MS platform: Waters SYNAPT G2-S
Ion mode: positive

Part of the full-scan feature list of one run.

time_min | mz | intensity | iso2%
13.37 | 589.489 | 3.5e2 | -
13.37 | 773.589 | 3.2e2 | -
13.37 | 604.538 | 2.8e2 | -
13.37 | 441.323 | 2.6e2 | -
13.37 | 801.588 | 2.6e2 | -
13.37 | 843.595 | 2.4e2 | -
13.37 | 367.338 | 3.1e2 | -
13.37 | 341.306 | 3.0e2 | -
13.37 | 580.533 | 3.0e2 | -
13.37 | 837.658 | 3.0e2 | -
13.37 | 799.571 | 2.6e2 | -
13.37 | 469.393 | 2.6e2 | -
13.37 | 985.721 | 2.5e2 | -
13.37 | 1007.705 | 2.3e2 | -
13.38 | 618.621 | 5.3e2 | -
13.38 | 730.929 | 5.0e2 | -
13.38 | 319.282 | 4.0e2 | -
13.38 | 124.965 | 3.3e2 | -
13.38 | 957.687 | 3.1e2 | -
13.38 | 951.724 | 2.8e2 | -
13.38 | 1131.780 | 5.1e2 | -
13.38 | 628.501 | 4.9e2 | -
13.38 | 372.347 | 4.6e2 | -
13.38 | 991.721 | 3.7e2 | -
13.38 | 968.728 | 3.6e2 | -
13.38 | 901.705 | 3.2e2 | -
13.38 | 833.560 | 3.1e2 | -
13.38 | 944.728 | 3.0e2 | -
13.38 | 730.575 | 2.9e2 | -
13.38 | 993.736 | 2.6e2 | -
13.38 | 946.786 | 2.5e2 | -
13.38 | 787.559 | 2.5e2 | -
13.39 | 600.468 | 5.7e2 | -
13.39 | 512.420 | 5.1e2 | -
13.39 | 781.670 | 3.3e2 | -
13.39 | 930.716 | 3.2e2 | -
13.39 | 468.378 | 3.2e2 | -
13.39 | 945.716 | 2.8e2 | -
13.39 | 594.762 | 2.5e2 | -
13.39 | 815.568 | 2.4e2 | -
13.39 | 747.557 | 4.0e2 | -
13.39 | 290.085 | 2.9e2 | -
13.39 | 666.640 | 2.7e2 | -
13.39 | 393.297 | 2.7e2 | -
13.39 | 656.514 | 2.6e2 | -
13.39 | 955.754 | 5.5e2 | -
13.39 | 913.743 | 5.0e2 | -
13.39 | 798.627 | 4.0e2 | -
13.39 | 973.695 | 3.5e2 | -
13.39 | 942.730 | 2.6e2 | -
13.40 | 944.711 | 5.3e2 | -
13.40 | 377.328 | 4.1e2 | -
13.40 | 584.479 | 3.5e2 | -
13.40 | 138.056 | 3.1e2 | -
13.40 | 812.556 | 2.8e2 | -
13.40 | 785.587 | 2.8e2 | -
13.40 | 345.245 | 2.8e2 | -
13.40 | 973.725 | 2.5e2 | -
13.40 | 813.590 | 3.2e2 | -
13.40 | 903.729 | 3.1e2 | -
13.40 | 126.056 | 2.5e2 | -
13.40 | 960.753 | 2.4e2 | -
13.40 | 957.741 | 2.4e2 | -
13.40 | 497.395 | 2.3e2 | -
13.40 | 469.332 | 2.2e2 | -
13.40 | 449.386 | 4.1e2 | -
13.40 | 383.309 | 3.6e2 | -
13.40 | 124.088 | 3.5e2 | -
13.40 | 793.683 | 3.4e2 | -
13.40 | 967.724 | 3.3e2 | -
13.40 | 946.715 | 3.2e2 | -
13.40 | 719.531 | 3.1e2 | -
13.40 | 769.596 | 2.9e2 | -
13.40 | 513.422 | 2.3e2 | -
13.41 | 703.537 | 4.7e2 | -
13.41 | 599.501 | 3.6e2 | -
13.41 | 844.600 | 2.9e2 | -
13.41 | 604.540 | 2.8e2 | -
13.41 | 761.919 | 2.7e2 | -
13.41 | 788.584 | 2.4e2 | -
13.41 | 943.722 | 4.4e2 | -
13.41 | 937.739 | 4.4e2 | -
13.41 | 887.566 | 4.0e2 | -
13.41 | 659.515 | 3.6e2 | -
13.41 | 284.296 | 3.6e2 | -
13.41 | 658.500 | 3.0e2 | -
13.41 | 598.490 | 2.3e2 | -
13.42 | 384.331 | 5.3e2 | -
13.42 | 957.708 | 3.4e2 | -
13.42 | 827.598 | 2.7e2 | -
13.42 | 957.774 | 2.5e2 | -
13.42 | 365.278 | 5.2e2 | -
13.42 | 827.638 | 3.5e2 | -
13.42 | 686.547 | 3.3e2 | -
13.42 | 557.443 | 3.3e2 | -
13.42 | 984.724 | 3.2e2 | -
13.42 | 956.750 | 2.9e2 | -
13.42 | 364.316 | 2.5e2 | -
13.42 | 140.002 | 2.5e2 | -
13.42 | 605.479 | 3.7e2 | -
